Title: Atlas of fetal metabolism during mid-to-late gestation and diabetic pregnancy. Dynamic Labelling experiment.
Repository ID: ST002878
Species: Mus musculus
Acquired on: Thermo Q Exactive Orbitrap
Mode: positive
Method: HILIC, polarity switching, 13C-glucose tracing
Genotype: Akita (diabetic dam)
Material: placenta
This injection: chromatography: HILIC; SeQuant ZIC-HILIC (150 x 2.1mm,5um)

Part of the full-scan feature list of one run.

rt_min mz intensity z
12.19 346.8795 3.3e3 -
12.19 444.8466 2.8e3 -
12.19 180.9634 2.6e3 -
12.19 186.1847 2.5e3 -
12.19 305.8977 2.5e3 -
12.19 113.0960 2.2e3 -
12.25 369.1226 7.2e3 -
12.25 404.8569 4.6e3 -
12.25 375.9009 3.4e3 -
12.25 172.1690 3.1e3 -
12.25 195.1374 3.1e3 -
12.25 149.1321 2.4e3 -
12.30 183.1097 2.0e4 -
12.30 372.2146 1.6e4 -
12.30 98.0966 1.4e4 -
12.30 116.1069 1.2e4 -
12.30 205.0916 1.2e4 -
12.30 143.1175 6.1e3 -
12.30 215.0760 5.1e3 -
12.30 245.0836 4.5e3 -
12.30 256.0578 3.4e3 -
12.37 162.1250 6.5e3 -
12.37 264.8882 5.1e3 -
12.37 137.0705 2.8e3 -
12.37 310.3090 2.6e3 -
12.37 73.0652 2.5e3 -
12.42 266.9134 8.9e3 -
12.42 317.9955 4.3e3 -
12.42 400.8548 3.7e3 -
12.42 212.1272 3.6e3 -
12.42 243.9355 3.4e3 -
12.42 240.1696 3.2e3 -
12.42 300.8964 2.2e3 -
12.42 253.1786 2.2e3 -
12.48 304.8981 1.1e4 -
12.48 224.1270 2.8e3 -
12.48 362.8960 2.8e3 -
12.48 452.3192 2.3e3 -
12.54 117.1021 1.3e4 -
12.54 665.7852 8.1e3 -
12.54 103.0866 6.0e3 -
12.54 316.1868 4.5e3 -
12.54 388.2521 2.9e3 -
12.54 293.9328 2.9e3 -
12.54 317.9409 2.9e3 -
12.54 188.1278 2.7e3 -
12.54 313.9818 2.5e3 -
12.54 170.0806 2.4e3 -
12.54 271.2254 2.4e3 -
12.59 378.8727 4.2e3 -
12.59 232.0397 3.0e3 -
12.59 460.8210 2.9e3 -
12.59 133.0856 2.6e3 -
12.65 366.0391 5.4e4 -
12.65 304.0649 4.5e4 -
12.65 388.0207 3.2e4 -
12.65 664.7826 2.3e4 2
12.65 286.0545 1.9e4 -
12.65 410.0028 1.6e4 -
12.65 276.0701 1.6e4 -
12.65 258.0597 1.1e4 -
12.65 375.9355 6.0e3 -
12.65 406.2008 5.3e3 -
12.65 196.9663 4.8e3 -
12.65 85.0763 3.0e3 -
12.65 390.8752 3.0e3 -
12.65 454.8673 2.8e3 -
12.65 255.2307 2.4e3 -
12.71 206.1513 2.9e4 2
12.71 244.9316 1.2e4 -
12.71 112.0756 7.0e3 -
12.71 335.1560 6.0e3 -
12.71 273.9588 3.7e3 -
12.71 256.9826 3.5e3 -
12.71 171.1004 3.4e3 -
12.71 219.9821 3.4e3 -
12.71 165.0905 3.0e3 -
12.71 280.9824 2.9e3 -
12.71 138.0658 2.9e3 -
12.71 209.1532 2.5e3 -
12.82 112.0870 7.2e4 -
12.82 129.1019 5.3e4 -
12.82 292.0344 3.0e3 -
12.88 202.6464 5.7e3 -
12.88 289.0267 4.5e3 -
12.88 183.1374 3.8e3 -
12.88 158.0958 3.4e3 -
12.88 300.2003 3.3e3 -
12.88 149.0957 3.2e3 -
12.88 157.1218 2.9e3 -
12.88 284.2934 2.9e3 -
12.88 309.1643 2.7e3 -
12.93 147.1062 4.7e4 -
12.93 130.0806 2.6e4 -
12.93 311.0340 1.9e4 -
12.93 147.1206 1.6e4 -
12.93 273.0673 1.1e4 -
12.93 169.0862 8.4e3 -
12.93 445.1629 8.1e3 -
12.93 130.0785 6.3e3 -
12.93 215.1017 5.8e3 -
12.93 424.1442 5.4e3 -
12.93 307.0499 5.1e3 -
12.93 94.0653 4.9e3 -
12.93 126.0546 4.3e3 -
12.93 332.1839 4.2e3 -
12.93 96.0639 3.4e3 -
12.93 472.9844 3.0e3 -
12.98 527.2496 6.6e4 1
12.98 185.0681 5.9e4 -
12.98 207.0499 4.5e4 -
12.98 184.0897 4.1e4 -
12.98 212.0860 3.4e4 -
12.98 399.1549 3.3e4 1
12.98 112.0757 3.3e4 -
12.98 402.1628 3.2e4 -
12.98 101.1074 3.2e4 -
12.98 465.1263 1.9e4 -
12.98 315.1991 1.7e4 -
12.98 214.6462 1.7e4 -
12.98 363.0451 1.5e4 -
12.98 417.1210 1.2e4 -
12.98 337.1808 1.2e4 -
12.98 152.0675 1.2e4 -
12.98 293.2170 1.1e4 -
12.98 479.1207 1.1e4 -
12.98 423.1810 1.1e4 -
12.98 289.0523 9.8e3 -
12.98 247.0422 9.7e3 -
12.98 111.0917 9.5e3 -
12.98 567.2409 9.4e3 -
12.98 375.1362 9.1e3 -
12.98 413.1624 8.9e3 -
12.98 189.0808 8.3e3 -
12.98 553.1130 8.2e3 -
12.98 207.0915 8.2e3 -
12.98 212.1110 8.0e3 -
12.98 435.1442 7.8e3 -
12.98 170.0911 7.5e3 -
12.98 469.0135 7.3e3 -
12.98 285.0681 6.3e3 -
12.98 425.0189 5.9e3 -
12.98 85.0651 5.6e3 -
12.98 113.0902 5.6e3 -
12.98 603.2303 5.5e3 -
12.98 229.0731 5.5e3 -
12.98 401.2455 5.4e3 -
12.98 249.0342 5.3e3 -
12.98 87.0556 5.2e3 -
12.98 369.0542 5.2e3 -
12.98 313.0136 4.8e3 -
12.98 93.0701 4.6e3 -
12.98 389.0107 4.2e3 -
12.98 153.1018 3.7e3 -
12.98 279.0999 3.3e3 -
12.98 250.9990 2.7e3 -
13.04 297.0397 2.5e4 -
13.04 130.0813 2.0e4 -
13.04 385.0268 1.6e4 -
13.04 502.9964 1.4e4 -
13.04 354.9979 6.8e3 -
13.04 505.1183 5.9e3 -
13.04 571.0897 4.9e3 -
13.04 129.0907 4.5e3 -
13.04 236.0801 4.1e3 -
13.04 113.1183 3.5e3 -
13.04 203.1495 2.9e3 -
13.04 354.2085 2.8e3 -
13.09 128.0703 2.9e4 -
13.09 337.0318 1.8e4 -
13.09 131.0830 1.3e4 -
13.09 333.0159 6.7e3 -
13.09 481.0135 5.7e3 -
13.09 172.1689 3.0e3 -
13.15 403.0033 9.2e3 -
13.15 99.0918 3.2e3 -
13.15 154.1222 2.8e3 -
13.32 185.1278 1.1e4 -
13.32 369.2477 1.0e4 -
13.32 130.0967 1.0e4 -
13.32 202.0677 4.7e3 -
13.37 164.9200 4.6e3 -
13.37 227.1998 3.5e3 -
13.37 426.8385 3.1e3 -
13.42 179.1278 3.9e4 2
13.42 280.2622 3.1e4 -
13.42 357.2480 2.9e4 1
13.42 256.2621 1.2e4 -
13.42 112.1080 9.4e3 -
13.42 174.1233 8.9e3 -
13.42 300.8838 6.3e3 -
13.42 310.3092 3.6e3 -
13.48 157.1078 3.2e4 -
13.48 252.0241 1.0e4 -
13.48 175.0900 7.5e3 -
13.48 175.1435 7.1e3 -
13.48 322.9089 5.9e3 -
13.48 243.9355 4.6e3 -
13.48 246.9208 4.3e3 -
13.48 264.8881 4.0e3 -
